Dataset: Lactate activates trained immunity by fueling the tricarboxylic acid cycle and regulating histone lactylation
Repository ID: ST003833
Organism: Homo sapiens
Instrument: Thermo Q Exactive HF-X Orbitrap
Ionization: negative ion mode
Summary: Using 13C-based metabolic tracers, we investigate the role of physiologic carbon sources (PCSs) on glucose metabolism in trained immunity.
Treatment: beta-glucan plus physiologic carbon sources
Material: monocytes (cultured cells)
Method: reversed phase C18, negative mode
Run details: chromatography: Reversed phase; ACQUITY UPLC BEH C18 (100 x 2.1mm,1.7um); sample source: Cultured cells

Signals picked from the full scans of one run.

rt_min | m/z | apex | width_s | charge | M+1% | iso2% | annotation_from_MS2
0.69 | 130.063 | 1.7e7 | 4 | 1 | 4 | - | C4H8N3O2-
0.69 | 198.050 | 1.2e7 | 4 | 1 | 5 | 3 |
0.69 | 167.022 | 1.1e7 | 4 | - | - | - | Uric acid, C5H4N4O3 [M-H]-
0.69 | 128.960 | 7.8e6 | 6 | 1 | 2 | 7 |
0.69 | 214.024 | 5.1e6 | 4 | 1 | 5 | 6 |
0.69 | 242.076 | 2.3e6 | 5 | - | - | - |
0.69 | 154.063 | 2.2e6 | 5 | 1 | 6 | - | histidine, C6H9N3O2 [M-H]-
0.69 | 103.040 | 1.8e6 | 5 | - | - | - |
0.69 | 277.059 | 1.8e6 | 4 | - | - | - |
0.69 | 293.033 | 1.6e6 | 4 | - | - | - |
0.69 | 188.021 | 1.1e6 | 4 | - | - | - |
0.69 | 156.028 | 7.6e5 | 5 | - | - | - |
0.69 | 203.995 | 5.5e5 | 4 | - | - | - |
0.69 | 266.037 | 5.4e5 | 4 | - | - | - |
0.69 | 71.014 | 5.2e5 | 8 | - | - | - |
0.69 | 265.995 | 4.7e5 | 7 | - | - | - |
0.69 | 365.973 | 4.5e5 | 4 | - | - | - |
0.69 | 282.011 | 4.4e5 | 4 | - | - | - |
0.69 | 349.999 | 4.4e5 | 4 | - | - | - |
0.69 | 173.010 | 4.1e5 | 7 | - | - | - |
0.69 | 250.021 | 4.0e5 | 5 | - | - | - |
0.69 | 166.018 | 3.5e5 | 4 | - | - | - |
0.69 | 215.054 | 3.3e5 | 5 | - | - | - |
0.69 | 298.114 | 3.1e5 | 5 | - | - | - |
0.69 | 190.018 | 3.0e5 | 7 | - | - | - |
0.69 | 310.115 | 2.9e5 | 4 | - | - | - |
0.69 | 144.067 | 2.7e5 | 5 | - | - | - |
0.69 | 101.025 | 2.6e5 | 12 | - | - | - |
0.69 | 149.046 | 2.5e5 | 6 | - | - | - |
0.69 | 171.028 | 2.3e5 | 4 | - | - | - |
0.71 | 124.008 | 6.8e7 | 6 | - | - | - |
0.71 | 112.986 | 1.8e7 | 5 | 1 | 2 | 1 |
0.71 | 135.031 | 6.0e6 | 7 | 1 | 9 | - |
0.71 | 116.072 | 2.3e6 | 4 | - | - | - |
0.71 | 112.052 | 1.2e6 | 7 | - | - | - |
0.71 | 243.063 | 7.2e5 | 4 | - | - | - |
0.71 | 213.039 | 4.0e5 | 4 | - | - | - |
0.71 | 184.060 | 3.8e5 | 6 | - | - | - |
0.71 | 194.104 | 3.1e5 | 13 | - | - | - |
0.71 | 257.065 | 2.7e5 | 5 | - | - | - |
0.71 | 146.054 | 2.2e5 | 4 | - | - | - |
0.71 | 220.029 | 2.1e5 | 5 | - | - | - |
0.71 | 189.058 | 2.0e5 | 5 | - | - | - |
0.74 | 267.074 | 8.2e6 | 4 | 1 | 9 | - |
0.74 | 111.020 | 2.4e6 | 6 | - | - | - |
0.74 | 152.030 | 1.1e6 | 4 | - | - | - |
0.74 | 180.067 | 1.1e6 | 4 | - | - | - |
0.74 | 180.974 | 8.7e5 | 8 | - | - | - |
0.74 | 264.935 | 7.9e5 | 8 | - | - | - |
0.74 | 196.947 | 6.1e5 | 8 | - | - | - |
0.74 | 280.909 | 5.8e5 | 8 | - | - | - |
0.74 | 145.099 | 5.7e5 | 14 | - | - | - |
0.74 | 219.014 | 5.5e5 | 4 | - | - | - |
0.74 | 248.961 | 5.4e5 | 8 | - | - | - |
0.74 | 335.061 | 5.2e5 | 4 | - | - | - |
0.74 | 351.036 | 5.0e5 | 4 | - | - | - |
0.74 | 348.896 | 3.5e5 | 8 | - | - | - |
0.74 | 152.024 | 2.8e5 | 4 | - | - | - |
0.74 | 332.922 | 2.6e5 | 7 | - | - | - |
0.74 | 296.883 | 2.5e5 | 7 | - | - | - |
0.74 | 226.966 | 2.4e5 | 7 | - | - | - |
0.74 | 364.870 | 2.2e5 | 7 | - | - | - |
0.74 | 92.026 | 2.2e5 | 4 | - | - | - |
0.74 | 234.988 | 2.2e5 | 4 | - | - | - |
0.76 | 112.986 | 1.2e7 | 6 | 1 | 3 | 2 |
0.76 | 135.032 | 6.4e6 | 8 | 1 | 8 | - |
0.76 | 88.041 | 2.6e6 | 6 | - | - | - |
0.76 | 158.979 | 1.9e6 | 13 | 1 | 2 | 12 |
0.76 | 148.044 | 5.4e5 | 18 | - | - | - |
0.76 | 90.028 | 2.6e5 | 9 | - | - | - |
0.79 | 128.960 | 3.2e6 | 7 | 1 | 6 | 18 |
0.79 | 159.980 | 2.3e5 | 14 | - | - | - |
0.82 | 130.984 | 2.6e5 | 17 | 1 | 13 | 15 |
0.93 | 151.027 | 1.0e7 | 4 | - | - | - |
0.93 | 111.020 | 1.1e6 | 18 | - | - | - |
0.93 | 133.015 | 3.3e5 | 8 | 1 | 4 | - | C4H5O5-
0.93 | 174.957 | 2.9e5 | 49 | - | - | - |
0.95 | 111.020 | 1.2e6 | 5 | - | - | - |
0.95 | 218.104 | 8.0e5 | 9 | - | - | - | pantothenic acid, C9H17NO5 [M-H]-
1.02 | 89.025 | 2.1e6 | 10 | - | - | - |
1.02 | 152.030 | 9.0e5 | 13 | - | - | - |
1.04 | 180.067 | 1.1e6 | 6 | 1 | 9 | 1 | Tyrosine, C9H11NO3 [M-H]-
1.04 | 130.088 | 3.4e5 | 4 | - | - | - |
1.07 | 242.079 | 3.1e5 | 6 | 1 | 10 | - |
1.11 | 135.032 | 8.4e6 | 4 | 1 | 5 | - |
1.13 | 151.027 | 2.6e7 | 10 | 1 | 0 | - |
1.13 | 130.088 | 1.4e6 | 7 | - | - | - | C6H12NO2-
1.13 | 152.030 | 1.4e6 | 7 | 1 | 2 | - |
1.13 | 210.045 | 4.5e5 | 9 | - | - | - | C6H12NO5S-
1.13 | 152.024 | 3.6e5 | 11 | 1 | 5 | - |
1.13 | 89.025 | 1.7e6 | 3 | - | - | - |
1.15 | 133.107 | 9.2e5 | 2 | 1 | 0 | - |
1.18 | 89.025 | 1.6e6 | 6 | - | - | - |
1.19 | 151.027 | 1.1e7 | 6 | - | - | - |
1.19 | 130.088 | 3.8e6 | 6 | - | - | - | C6H12NO2-
1.25 | 89.025 | 1.2e6 | 3 | - | - | - |
1.25 | 234.045 | 2.9e5 | 9 | 1 | 8 | 5 | C8H12NO5S-
1.27 | 130.088 | 2.6e6 | 7 | 1 | 9 | - |
1.27 | 89.025 | 1.3e6 | 5 | - | - | - |
1.27 | 133.107 | 8.9e5 | 6 | - | - | - |
